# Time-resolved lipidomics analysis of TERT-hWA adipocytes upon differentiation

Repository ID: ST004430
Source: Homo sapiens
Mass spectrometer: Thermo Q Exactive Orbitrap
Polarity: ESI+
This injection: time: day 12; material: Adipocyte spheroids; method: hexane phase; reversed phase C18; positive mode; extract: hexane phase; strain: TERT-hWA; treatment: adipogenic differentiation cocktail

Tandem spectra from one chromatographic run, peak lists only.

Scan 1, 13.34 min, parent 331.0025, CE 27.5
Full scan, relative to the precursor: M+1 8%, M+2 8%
mz_array <- c(98.9848, 159.0421, 65.9678, 176.9897, 174.9925, 80.9487, 97.0072)
intensity_array <- c(100, 25, 15, 10, 8, 8, 5)

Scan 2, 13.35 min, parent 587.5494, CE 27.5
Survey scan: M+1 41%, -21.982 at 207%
mz_array <- c(587.5500, 587.4523, 587.6479, 587.6257)
intensity_array <- c(100, 1, 1, 1)

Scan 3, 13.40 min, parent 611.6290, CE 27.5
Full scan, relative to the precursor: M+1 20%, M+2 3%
mz_array <- c(282.2797, 311.3144, 310.3108, 283.2830, 299.3060, 328.3409, 327.3378, 300.3094, 281.2957, 566.5716, 282.2988, 310.3302, 309.3269, 356.0702, 97.0079, 91.0580, 355.0705, 239.0956, 300.0623, 285.0096, 299.0621, 357.0677, 73.0475, 286.0096, 548.5607, 167.0560, 240.0946, 87.8913, 416.3333, 520.7910, 467.7740, 481.8302)
intensity_array <- c(100, 96, 94, 92, 65, 62, 60, 60, 55, 53, 50, 47, 44, 26, 16, 15, 15, 14, 13, 13, 11, 9, 6, 6, 6, 6, 5, 5, 4, 4, 4, 4)

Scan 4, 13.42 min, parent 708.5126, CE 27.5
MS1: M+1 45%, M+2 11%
mz_array <- c(495.2668, 551.3298, 607.3920, 439.2036, 611.3861, 555.3240, 97.0090, 663.4531, 667.4500, 495.2304, 97.0055, 300.8961, 232.8971, 55.0296)
intensity_array <- c(100, 83, 41, 11, 9, 9, 8, 7, 6, 5, 5, 5, 5, 4)

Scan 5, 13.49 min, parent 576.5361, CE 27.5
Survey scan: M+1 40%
mz_array <- c(97.0084, 128.9539, 522.5093, 465.4060, 554.9368, 152.9064, 342.3963, 279.7455)
intensity_array <- c(100, 32, 25, 24, 24, 23, 23, 23)

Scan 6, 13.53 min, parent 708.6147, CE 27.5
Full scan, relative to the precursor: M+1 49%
mz_array <- c(495.2672, 551.3300, 607.3925, 663.4557, 439.2046, 97.0056, 611.3867, 667.4488, 555.3244, 97.0092, 300.8959, 232.8969, 242.9259, 226.9520, 55.0295)
intensity_array <- c(100, 82, 44, 12, 12, 10, 9, 8, 8, 8, 7, 6, 5, 5, 4)

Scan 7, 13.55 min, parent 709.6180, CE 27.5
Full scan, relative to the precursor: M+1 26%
mz_array <- c(552.3331, 496.2706, 608.3943, 97.0078, 495.2680, 216.9232, 226.9518, 551.3292, 664.4589, 243.9418, 440.2075, 90.9772, 612.3889, 158.9646, 228.9757, 439.2025, 511.6140, 641.6699, 343.0587, 136.9393, 218.2592, 270.7414, 67.0713, 123.8967)
intensity_array <- c(100, 90, 56, 54, 52, 48, 46, 31, 20, 17, 16, 14, 14, 11, 10, 9, 8, 8, 8, 7, 7, 7, 7, 6)

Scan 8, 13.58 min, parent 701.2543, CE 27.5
mz_array <- c(239.0953, 225.0433, 240.0951, 167.0557, 241.0912, 299.0623, 227.0398, 300.0628, 226.0431, 91.0580, 301.0586, 209.1027, 221.0845, 149.0450, 242.0933, 295.1039, 296.1044, 281.1421, 297.1011, 302.0611, 169.0527, 73.0475, 285.1011, 97.0079, 168.0559, 282.1437, 283.1397, 286.1017, 133.1046, 315.1114, 371.1213, 223.0809, 372.1203, 228.0397, 370.1228, 287.0993)
intensity_array <- c(100, 87, 56, 55, 46, 36, 33, 31, 31, 30, 29, 23, 20, 19, 19, 16, 16, 15, 14, 13, 13, 12, 12, 12, 12, 9, 9, 8, 8, 8, 8, 7, 7, 7, 7, 7)

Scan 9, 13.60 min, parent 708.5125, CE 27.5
mz_array <- c(495.2672, 551.3298, 607.3933, 667.4464, 611.3870, 555.3247, 663.4540, 439.2037, 300.8962, 232.8974, 97.0066, 55.0296)
intensity_array <- c(100, 97, 49, 11, 10, 9, 9, 9, 8, 8, 6, 5)

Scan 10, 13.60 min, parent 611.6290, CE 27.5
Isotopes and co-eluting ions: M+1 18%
mz_array <- c(283.2831, 282.2797, 310.3110, 311.3145, 299.3065, 97.0085, 310.3306, 327.3378, 91.0582, 356.0713, 282.2989, 300.3095, 566.5714, 355.0695, 309.3263, 281.2960, 239.0951, 328.3409, 285.0099, 73.0476, 167.0560, 133.1049, 299.0626, 240.0960, 128.9538, 229.0098, 415.1281, 400.0338, 286.0103, 325.0019, 416.1310, 300.0623, 357.0685, 141.9038, 476.6813, 85.9004)
intensity_array <- c(100, 97, 95, 83, 82, 59, 56, 54, 53, 53, 53, 52, 50, 49, 48, 47, 43, 43, 25, 22, 20, 19, 19, 19, 18, 17, 17, 15, 15, 13, 13, 13, 13, 11, 11, 10)

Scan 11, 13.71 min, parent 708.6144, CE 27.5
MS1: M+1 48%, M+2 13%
mz_array <- c(495.2668, 551.3300, 607.3921, 97.0066, 439.2053, 611.3865, 663.4523, 555.3240, 300.8957, 495.2303, 465.3840, 232.9079, 232.8976, 667.4465)
intensity_array <- c(100, 89, 50, 19, 17, 11, 10, 9, 6, 6, 6, 6, 5, 5)

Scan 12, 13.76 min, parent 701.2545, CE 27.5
mz_array <- c(239.0955, 225.0436, 167.0557, 241.0917, 240.0956, 226.0426, 299.0624, 301.0589, 209.1024, 227.0403, 300.0623, 91.0581, 221.0845, 168.0553, 296.1049, 302.0605, 97.0061, 169.0528, 281.1426, 285.1017, 211.0996, 295.1030, 73.0476, 242.0940, 223.0819, 282.1429, 97.0095, 149.0454, 371.1201, 286.1018, 370.1221, 287.0975, 222.0847, 297.0999, 210.1031, 191.0921)
intensity_array <- c(100, 69, 50, 46, 41, 38, 31, 29, 29, 26, 23, 21, 18, 15, 14, 14, 13, 13, 12, 11, 11, 10, 10, 9, 9, 8, 8, 8, 8, 8, 6, 6, 6, 5, 5, 5)

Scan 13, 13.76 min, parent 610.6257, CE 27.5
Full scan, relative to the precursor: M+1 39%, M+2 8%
mz_array <- c(282.2797, 310.3109, 327.3376, 299.3063, 355.0703, 309.3268, 281.2957, 91.0580, 239.0953, 299.0625, 285.0107, 565.5683, 167.0560, 415.1284, 73.0475, 345.0677, 97.0083, 356.0716, 418.9954, 281.1421, 133.1046, 221.0847, 209.1022, 373.0811, 344.9773, 240.0955, 341.1100, 97.0055)
intensity_array <- c(100, 92, 63, 62, 57, 44, 41, 37, 31, 30, 25, 21, 18, 12, 12, 11, 9, 9, 6, 6, 6, 5, 5, 5, 4, 4, 4, 4)

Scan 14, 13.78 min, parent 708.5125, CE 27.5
mz_array <- c(495.2671, 551.3298, 607.3923, 439.2050, 611.3884, 663.4539, 97.0076, 300.8966, 555.3246, 436.3512, 232.8969, 667.4495, 55.0296, 437.3539)
intensity_array <- c(100, 84, 46, 14, 13, 12, 7, 6, 6, 6, 5, 4, 4, 4)

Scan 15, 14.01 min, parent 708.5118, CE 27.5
mz_array <- c(495.2669, 551.3296, 607.3919, 611.3854, 439.2048, 663.4540, 555.3246, 97.0063, 667.4473, 300.8957, 232.8970, 55.0295)
intensity_array <- c(100, 97, 52, 16, 13, 11, 8, 7, 7, 6, 5, 4)

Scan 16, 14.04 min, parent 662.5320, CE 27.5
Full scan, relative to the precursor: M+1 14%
mz_array <- c(662.5327, 128.9540, 97.0080, 405.2885, 264.9287, 552.4988, 216.9232, 574.4774, 383.3053, 404.2859, 71.0864, 69.0706, 71.0500, 246.1901, 551.4954, 635.7717, 114.1525, 592.3186, 550.4950, 408.3076, 422.3713, 407.3031, 350.0638, 216.8158, 83.0864, 111.1170, 126.9312, 71.0375, 90.0140)
intensity_array <- c(100, 12, 10, 9, 9, 9, 8, 8, 8, 6, 5, 5, 5, 5, 5, 5, 5, 5, 4, 4, 4, 4, 4, 4, 4, 4, 4, 4, 3)

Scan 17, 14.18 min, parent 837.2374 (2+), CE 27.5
mz_array <- c(547.4733, 357.0677, 548.4769, 358.0683, 356.0708, 301.0589, 239.0954, 299.0623, 355.0702, 300.0623, 241.0917, 167.0558, 359.0652, 302.0598, 240.0954, 361.0257, 417.1270, 583.4339, 291.1938, 287.0069, 360.0297, 418.0352, 418.1268, 362.0266, 417.0356, 225.0434, 360.0647, 416.1283, 285.0100, 242.0934, 519.4411, 303.0547, 169.0529, 209.1024, 227.0397, 363.0236)
intensity_array <- c(100, 88, 67, 57, 49, 49, 43, 41, 38, 35, 34, 28, 27, 27, 26, 21, 18, 18, 17, 17, 16, 16, 16, 15, 15, 14, 14, 12, 12, 11, 11, 11, 11, 11, 10, 10)

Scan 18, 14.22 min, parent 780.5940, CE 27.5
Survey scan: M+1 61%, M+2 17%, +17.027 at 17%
mz_array <- c(427.1915, 319.1701, 431.2957, 371.1285, 430.2877, 318.1620, 483.2543, 375.2326, 487.3583, 374.2247, 542.4135, 543.4214, 57.0706, 549.4893, 486.3497, 165.0913, 191.1439, 95.0862, 539.3142)
intensity_array <- c(100, 45, 38, 33, 23, 20, 20, 20, 16, 16, 15, 13, 9, 9, 8, 6, 5, 5, 4)

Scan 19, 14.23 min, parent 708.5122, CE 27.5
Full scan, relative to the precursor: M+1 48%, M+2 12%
mz_array <- c(495.2670, 551.3301, 607.3920, 439.2050, 97.0086, 555.3244, 663.4541, 300.8958, 611.3863, 667.4495, 232.8975, 242.9261, 368.8851, 226.9514, 97.0052)
intensity_array <- c(100, 88, 58, 18, 13, 11, 10, 9, 9, 8, 8, 6, 5, 5, 4)

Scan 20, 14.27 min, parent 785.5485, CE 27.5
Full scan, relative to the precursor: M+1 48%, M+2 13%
mz_array <- c(785.5498, 529.3876, 97.0068, 237.1462, 226.9519, 770.5226, 729.7016, 515.0307, 279.7783, 430.3907, 411.6687)
intensity_array <- c(100, 4, 2, 1, 1, 1, 1, 1, 1, 1, 1)

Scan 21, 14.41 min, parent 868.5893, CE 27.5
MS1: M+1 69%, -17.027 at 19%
mz_array <- c(683.3746, 627.3124, 571.2487, 295.1699, 403.1915, 614.4849, 739.4383, 97.0066, 347.1286, 321.2413, 613.4818, 459.2552, 75.9306)
intensity_array <- c(100, 54, 22, 15, 12, 10, 7, 7, 6, 5, 4, 4, 4)

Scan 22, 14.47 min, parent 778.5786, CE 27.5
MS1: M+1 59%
mz_array <- c(484.3348, 540.3976, 429.2798, 481.2385, 428.2718, 425.1757, 485.3426, 57.0707, 537.3015, 373.2170, 369.1129, 593.3640, 165.0914, 649.4275)
intensity_array <- c(100, 39, 26, 24, 17, 17, 16, 14, 13, 11, 8, 7, 5, 4)

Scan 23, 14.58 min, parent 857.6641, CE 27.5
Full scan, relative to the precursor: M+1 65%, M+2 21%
mz_array <- c(857.6730, 226.9517, 97.0085, 249.9621, 762.7119, 557.8254, 97.0058, 90.9770, 443.3332, 158.9646, 707.5743, 180.1089, 319.7611, 254.7766, 80.9485, 85.9943, 219.9355, 176.0676)
intensity_array <- c(100, 36, 25, 16, 16, 15, 15, 15, 15, 13, 13, 13, 13, 12, 12, 12, 12, 12)

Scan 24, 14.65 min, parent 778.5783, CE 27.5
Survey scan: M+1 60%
mz_array <- c(484.3348, 540.3974, 429.2799, 481.2386, 428.2720, 485.3425, 425.1755, 537.3011, 57.0707, 373.2167, 369.1126, 593.3640, 649.4261)
intensity_array <- c(100, 35, 26, 25, 19, 19, 15, 12, 11, 11, 7, 7, 4)

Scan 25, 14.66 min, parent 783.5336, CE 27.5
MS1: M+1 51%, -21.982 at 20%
mz_array <- c(783.5336, 87.0596, 87.0565, 97.0060, 97.0087, 226.9518, 686.9669, 538.0258, 668.0868, 338.0179, 140.1438, 109.0163, 372.6519, 397.3891, 80.9487, 123.0266, 270.9785, 158.1242, 55.0798)
intensity_array <- c(100, 4, 2, 1, 1, 1, 1, 1, 1, 1, 1, 1, 1, 1, 1, 1, 1, 1, 1)

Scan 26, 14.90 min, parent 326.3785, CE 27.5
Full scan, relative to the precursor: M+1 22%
mz_array <- c(326.3786, 98.9848, 159.0420, 174.9925, 97.0070, 59.0500, 117.0915, 235.0502)
intensity_array <- c(100, 60, 15, 12, 6, 4, 3, 2)

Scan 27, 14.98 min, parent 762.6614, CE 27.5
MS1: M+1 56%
mz_array <- c(226.9519, 218.9200, 97.0069, 90.9773, 158.9645, 512.2922, 485.3369, 646.2905, 747.9851, 138.1254, 99.9549, 153.1272, 63.9275)
intensity_array <- c(100, 40, 23, 19, 16, 14, 10, 9, 9, 9, 8, 8, 7)

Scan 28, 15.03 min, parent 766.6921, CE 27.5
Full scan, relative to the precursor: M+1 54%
mz_array <- c(102.1283, 60.0817)
intensity_array <- c(100, 7)

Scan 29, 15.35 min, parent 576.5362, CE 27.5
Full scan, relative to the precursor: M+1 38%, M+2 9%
mz_array <- c(97.0061, 81.0707, 128.9538, 97.0089, 476.9673, 109.1017, 381.3356, 159.0082, 491.8478, 416.1483, 303.1091, 97.1018, 73.0654, 82.9448, 165.2141, 63.8871, 475.0138, 326.9159, 131.0094, 352.8318, 151.0047, 53.9147)
intensity_array <- c(100, 95, 66, 62, 53, 51, 50, 49, 49, 48, 45, 45, 44, 44, 44, 44, 44, 44, 42, 42, 41, 41)

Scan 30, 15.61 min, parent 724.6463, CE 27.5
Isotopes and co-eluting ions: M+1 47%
mz_array <- c(66.0421, 97.0061, 60.0817, 90.9772, 66.0402, 682.6207, 109.1015, 226.9511, 425.8956, 158.9649, 266.3040, 303.8684)
intensity_array <- c(100, 30, 16, 14, 14, 13, 12, 11, 11, 10, 10, 9)

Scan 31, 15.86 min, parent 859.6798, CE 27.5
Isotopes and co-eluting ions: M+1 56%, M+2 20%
mz_array <- c(97.0061, 859.6760, 158.9644, 228.9050, 90.9772, 97.0095, 574.5203, 226.9526, 510.5577, 784.8239, 516.9629, 164.7941, 280.2760, 357.9718, 91.0236, 107.0260, 69.0706)
intensity_array <- c(100, 83, 31, 30, 29, 27, 22, 20, 18, 17, 16, 16, 16, 16, 15, 14, 14)

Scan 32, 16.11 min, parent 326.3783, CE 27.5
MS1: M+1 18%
mz_array <- c(326.3787, 98.9848, 159.0421, 174.9926, 59.0500, 117.0915, 97.0064)
intensity_array <- c(100, 53, 13, 12, 3, 2, 2)

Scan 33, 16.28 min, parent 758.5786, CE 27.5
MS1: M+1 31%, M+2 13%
mz_array <- c(65.9260, 299.0621, 359.0295, 239.0955, 167.0558, 97.0082, 91.0580, 225.0433, 415.0372, 341.1084, 209.1026, 359.1203, 429.0895, 419.0858, 344.9771, 281.0516, 342.9967, 355.0715, 690.5723, 285.0109, 345.0656, 73.0475, 709.6585, 415.4082, 717.1029)
intensity_array <- c(100, 95, 60, 43, 42, 28, 28, 25, 18, 13, 13, 13, 13, 12, 11, 10, 10, 10, 10, 10, 9, 8, 8, 8, 8)

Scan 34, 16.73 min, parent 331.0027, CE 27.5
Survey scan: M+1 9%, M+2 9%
mz_array <- c(98.9848, 159.0421, 176.9897, 97.0075, 174.9926, 80.9486, 215.0836)
intensity_array <- c(100, 27, 12, 10, 5, 5, 4)

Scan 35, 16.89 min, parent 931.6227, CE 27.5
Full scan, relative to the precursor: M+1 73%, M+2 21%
mz_array <- c(931.6233, 916.5956)
intensity_array <- c(100, 1)

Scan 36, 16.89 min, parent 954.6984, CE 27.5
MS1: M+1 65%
mz_array <- c(576.3612, 521.3068, 632.4238, 577.3691, 688.4866, 520.2990, 633.4316, 465.2436, 573.2653, 517.2028, 689.4935, 216.9230, 629.3269, 97.0082, 226.9514, 464.2364, 165.0915, 461.1389, 685.3904, 741.4500, 97.0048, 228.8272, 191.1435, 342.8689, 410.8578, 420.8863, 352.8990, 158.9644, 90.9773, 409.1802, 617.4016, 804.8194, 535.2861)
intensity_array <- c(100, 68, 66, 64, 60, 54, 53, 53, 47, 30, 28, 27, 26, 24, 23, 18, 17, 13, 9, 8, 8, 8, 8, 8, 7, 7, 6, 6, 6, 6, 5, 4, 4)

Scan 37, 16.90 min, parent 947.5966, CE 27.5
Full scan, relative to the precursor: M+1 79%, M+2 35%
mz_array <- c(947.5969, 97.0075, 226.9527, 932.5715, 102.1284, 775.5637, 216.9238, 898.5248, 916.1884, 765.8677, 188.1127, 90.9774, 246.0126, 94.0361, 323.1065, 533.9163)
intensity_array <- c(100, 2, 1, 1, 1, 1, 1, 1, 1, 1, 1, 1, 1, 1, 1, 1)

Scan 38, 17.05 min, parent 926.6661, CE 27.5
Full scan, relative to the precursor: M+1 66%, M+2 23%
mz_array <- c(576.3613, 632.4239, 577.3690, 688.4864, 520.2986, 521.3065, 465.2437, 633.4316, 573.2651, 517.2025, 464.2358, 689.4942, 629.3276, 461.1396, 685.3905, 165.0914, 673.4628, 617.4005, 409.1806, 191.1435, 561.3375)
intensity_array <- c(100, 68, 65, 60, 60, 53, 48, 41, 33, 29, 23, 20, 19, 13, 9, 9, 7, 7, 7, 7, 5)

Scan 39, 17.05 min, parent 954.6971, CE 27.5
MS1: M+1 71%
mz_array <- c(577.3691, 576.3611, 632.4236, 521.3064, 688.4867, 520.2985, 633.4324, 465.2443, 573.2652, 517.2029, 97.0066, 629.3254, 689.4940, 216.9231, 461.1398, 226.9517, 464.2353, 685.3870, 352.8978, 228.8320, 165.0913, 410.8568, 191.1438, 617.3974, 435.4404, 250.1304, 638.1928, 229.9003, 565.6672, 378.9840, 368.3705, 309.9781, 172.0026, 633.3926, 422.1536, 327.7668)
intensity_array <- c(100, 98, 81, 79, 72, 63, 56, 55, 53, 42, 40, 37, 37, 23, 17, 16, 16, 15, 13, 12, 11, 7, 7, 6, 5, 5, 5, 5, 5, 5, 5, 5, 5, 5, 5, 5)

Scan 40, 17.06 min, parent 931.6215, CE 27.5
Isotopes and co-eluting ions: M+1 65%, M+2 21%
mz_array <- c(931.6234, 795.6497, 97.0081, 916.5965)
intensity_array <- c(100, 2, 1, 1)
